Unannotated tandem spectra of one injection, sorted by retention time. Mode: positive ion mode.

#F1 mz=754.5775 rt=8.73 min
613.5560: 100
361.2633: 93
614.5592: 55
184.0516: 32
392.2878: 27
362.2680: 21
203.1593: 18
615.5589: 18
330.2695: 14
307.2892: 11
131.0587: 10
95.0544: 9
85.0671: 8
752.6001: 8
133.0751: 7
294.3009: 7
119.0548: 7
269.2096: 7

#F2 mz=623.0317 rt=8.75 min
623.0320: 100
540.0035: 76
477.9851: 26
558.0154: 24
475.9881: 16
455.9827: 14
393.9634: 14
415.9661: 9
413.9701: 8
541.0070: 8
331.9439: 7
351.9513: 6
457.9789: 4
353.9475: 4

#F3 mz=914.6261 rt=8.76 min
554.4916: 100
257.2108: 92
572.5026: 91
280.2500: 89
394.3229: 62
573.5033: 43
274.2390: 40
376.3117: 39
275.2217: 39
734.5573: 37
555.4951: 36
536.4788: 31
896.6177: 30
179.1580: 24
556.5022: 23
395.3277: 22
258.2143: 21
911.7177: 21

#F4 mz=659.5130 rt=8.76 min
534.4850: 100
516.4740: 91
262.2383: 83
535.4883: 37
517.4793: 36
296.2459: 21
263.2430: 15
536.4916: 10
486.4642: 9
278.2350: 7
245.2119: 7
350.2975: 7
657.4336: 7
498.4664: 6
292.2515: 6
518.4844: 5
499.4677: 4
138.0047: 4

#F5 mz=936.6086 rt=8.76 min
936.6075: 100
566.5543: 3
283.0036: 2
879.5883: 2
184.0514: 1
934.5630: 1
797.5373: 1
880.5925: 1
207.9776: 1
798.5536: 1
319.0854: 1
933.7710: 1
300.2831: 1
474.1801: 1
519.4988: 1
679.5679: 1
625.5389: 1
934.7080: 1

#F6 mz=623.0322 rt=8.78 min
623.0316: 100
540.0037: 81
477.9852: 30
558.0134: 25
475.9891: 16
393.9632: 15
455.9829: 14
331.9436: 10
541.0074: 9
413.9702: 8
415.9651: 8
351.9499: 6
457.9787: 5
289.9306: 4

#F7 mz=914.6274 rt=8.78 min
910.7205: 100
911.7189: 98
510.3908: 98
257.2115: 93
554.4893: 78
104.0772: 74
572.5054: 61
912.7246: 58
280.2499: 51
394.3223: 44
573.5102: 41
275.2257: 41
184.0533: 36
274.2408: 35
555.4907: 28
911.6351: 26
179.1554: 24
897.6078: 21

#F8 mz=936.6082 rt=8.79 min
936.6064: 100
879.5935: 21
184.0541: 15
566.5454: 15
797.5308: 14
880.5954: 13
518.4941: 12
567.5513: 11
932.6218: 11
798.5361: 10
283.0056: 10
473.2912: 9
679.5637: 8
768.5842: 8
934.7021: 8
361.2623: 7
766.5737: 6
933.6310: 6

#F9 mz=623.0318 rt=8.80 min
623.0315: 100
540.0037: 77
477.9850: 30
558.0154: 24
393.9631: 17
475.9900: 15
455.9823: 14
413.9690: 12
415.9655: 11
541.0048: 10
331.9432: 9
351.9500: 7
289.9308: 5
457.9789: 5
333.9376: 4

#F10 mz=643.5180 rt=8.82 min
500.4793: 100
518.4899: 95
262.2385: 60
519.4938: 47
280.2495: 40
501.4840: 39
520.5050: 35
502.4916: 25
263.2407: 18
264.2534: 17
522.5170: 13
503.4965: 9
281.2527: 9
334.2982: 8
640.5150: 7
265.2535: 6
256.2486: 6
641.4326: 6

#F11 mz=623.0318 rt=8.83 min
623.0317: 100
540.0035: 83
477.9855: 33
558.0156: 26
475.9883: 18
393.9633: 17
455.9827: 15
415.9662: 12
413.9706: 11
541.0058: 10
331.9432: 8
351.9504: 7
289.9307: 7
457.9790: 5
269.9211: 4
333.9373: 4
373.9565: 4

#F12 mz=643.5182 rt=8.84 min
518.4894: 100
500.4791: 92
262.2379: 61
519.4944: 39
501.4837: 38
280.2498: 27
520.5023: 25
502.4926: 23
263.2431: 15
264.2523: 12
522.5202: 11
281.2539: 8
503.4983: 7
625.5020: 7
256.2480: 6
334.2965: 5
641.4465: 5
121.0725: 5

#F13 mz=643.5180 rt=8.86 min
518.4910: 100
500.4797: 96
262.2386: 67
501.4810: 37
519.4937: 34
280.2498: 27
502.4924: 24
520.5019: 23
264.2522: 14
263.2415: 11
522.5191: 9
281.2532: 9
625.5041: 6
119.0576: 5
126.0041: 5
133.0763: 5
93.0382: 4
334.3019: 4

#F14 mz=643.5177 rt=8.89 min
518.4911: 100
500.4793: 98
262.2386: 58
501.4831: 39
519.4934: 36
280.2495: 22
502.4937: 16
520.5006: 16
263.2394: 15
264.2521: 8
625.5098: 5
281.2523: 5
133.0743: 4
95.0543: 4
256.2508: 4
109.0705: 4
522.5232: 4
503.4979: 3

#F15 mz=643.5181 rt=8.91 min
518.4902: 100
500.4792: 89
262.2379: 69
519.4937: 36
501.4823: 35
280.2495: 28
263.2412: 12
502.4890: 11
520.4991: 10
281.2526: 5
95.0539: 5
264.2523: 4
625.5051: 4
256.2488: 4
119.0572: 4
126.0035: 3
109.0712: 3

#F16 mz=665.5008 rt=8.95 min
665.4988: 100
147.9884: 95
558.4841: 93
540.4728: 87
541.4760: 35
559.4873: 35
538.5183: 21
329.1032: 14
129.9752: 14
357.1004: 11
389.1274: 11
539.5184: 9
542.4775: 9
300.2774: 7
560.4897: 5
622.0302: 4
330.1018: 3
518.4955: 3

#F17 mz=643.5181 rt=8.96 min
500.4790: 100
518.4899: 100
262.2380: 72
501.4824: 39
519.4933: 39
280.2498: 27
263.2412: 15
520.4967: 8
502.4865: 7
281.2534: 5
256.2477: 4
334.2994: 4
625.5061: 4
95.0536: 4
245.2104: 3

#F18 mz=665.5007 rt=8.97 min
665.4990: 100
147.9886: 94
558.4843: 90
540.4725: 81
559.4878: 38
541.4757: 31
538.5178: 19
129.9760: 16
539.5193: 9
542.4807: 5
560.4899: 5
300.2772: 5
500.4793: 3
518.4914: 3

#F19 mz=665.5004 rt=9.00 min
665.5001: 100
558.4831: 93
147.9881: 92
540.4722: 89
559.4874: 41
541.4764: 34
538.5154: 20
129.9755: 15
539.5204: 8
542.4788: 6
300.2791: 5
560.4946: 5
500.4818: 4
622.0284: 3

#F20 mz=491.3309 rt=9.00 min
491.3316: 100
379.1994: 23
380.2032: 8
184.0518: 4
184.8645: 4
489.3395: 3
489.4024: 3
109.0356: 2
90.9434: 2
325.2003: 2

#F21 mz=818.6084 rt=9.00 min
759.5329: 100
818.6076: 68
184.0522: 58
760.5380: 44
635.5397: 30
146.9576: 27
816.6017: 21
757.5120: 14
761.5427: 14
613.5601: 13
636.5430: 9
614.5607: 9
679.5682: 8
758.5164: 6
86.0626: 6
556.4664: 6
633.5190: 5
687.4733: 5

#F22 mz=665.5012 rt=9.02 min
558.4836: 100
665.5008: 98
147.9885: 96
540.4728: 87
541.4775: 39
559.4870: 37
538.5184: 21
129.9761: 19
539.5222: 10
542.4781: 8
300.2775: 7
560.4906: 5
148.9911: 4
500.4822: 4
622.0244: 3

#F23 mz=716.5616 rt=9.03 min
184.0517: 100
262.2382: 97
516.4734: 24
263.2416: 22
534.4852: 15
280.2504: 11
250.2382: 9
517.4773: 8
696.5419: 8
272.2435: 7
518.4894: 7
535.4860: 6
504.4742: 5
233.2099: 5
185.0557: 5
245.2094: 4
716.5594: 4
697.5504: 3

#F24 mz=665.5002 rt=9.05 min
147.9882: 100
540.4739: 99
665.4999: 98
558.4832: 96
559.4882: 44
541.4772: 43
538.5188: 26
129.9760: 20
539.5213: 9
542.4782: 8
560.4905: 7
300.2786: 5
622.0257: 5
101.9404: 3

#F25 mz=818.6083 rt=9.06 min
759.5327: 100
818.6069: 66
760.5366: 56
184.0522: 44
635.5395: 30
146.9568: 28
816.6003: 24
613.5562: 14
636.5389: 13
761.5356: 12
757.5167: 10
86.0631: 7
614.5576: 7
758.5240: 7
128.1159: 5
85.0679: 5
687.4796: 4
679.5670: 4

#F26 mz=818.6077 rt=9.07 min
759.5331: 100
818.6060: 70
760.5353: 50
184.0522: 41
146.9570: 38
635.5382: 34
613.5569: 17
816.6044: 17
761.5413: 13
636.5439: 12
757.5201: 10
614.5613: 9
86.0636: 8
687.4854: 6
758.5174: 5
383.3581: 5
798.5908: 4
556.4682: 4

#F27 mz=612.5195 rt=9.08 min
612.5197: 100
297.1939: 22
84.9947: 19
610.5050: 16
295.1788: 8
177.1411: 6
195.1526: 5
333.1940: 5
298.1970: 4
257.2313: 4
144.0772: 3
193.1381: 3
109.0723: 3
239.2200: 3
359.2138: 3
296.1796: 2
579.3958: 2
196.1562: 2

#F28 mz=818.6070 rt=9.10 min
759.5335: 100
818.6063: 63
760.5373: 49
184.0525: 36
146.9565: 33
635.5375: 28
816.6003: 16
613.5565: 16
761.5379: 14
636.5410: 14
86.0636: 10
757.5189: 9
614.5609: 7
679.5668: 4
798.5894: 4
758.5198: 4
687.4830: 4
128.1178: 3

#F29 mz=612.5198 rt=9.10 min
612.5195: 100
297.1935: 25
84.9949: 17
610.5035: 11
177.1445: 6
195.1541: 5
295.1765: 5
257.2328: 5
333.1946: 5
298.1985: 4
359.2149: 4
144.0753: 3
301.1693: 3
95.0539: 3
239.2216: 3
193.1370: 2
356.2678: 2
355.1802: 2

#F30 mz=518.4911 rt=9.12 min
500.4797: 100
280.2487: 53
518.4915: 45
501.4877: 26
334.2982: 15
79.0190: 13
262.2394: 11
256.2512: 9
281.2565: 7
502.4771: 6
246.2083: 6
515.3561: 6
105.0381: 6
91.0209: 6
323.2820: 6
95.0539: 5
131.0569: 5
516.3530: 5

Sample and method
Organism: Sarcophyton glaucum
Instrument: maXis
Genotype: clade F
Method: C18 reverse phase, ESI positive, maXis
Latitude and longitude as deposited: 7.31 N, 134.52 E
Extract: dichloromethane-methanol (1:1)
Material: soft coral tissue, dried
Study: Sarcophyton coral samples from Palau
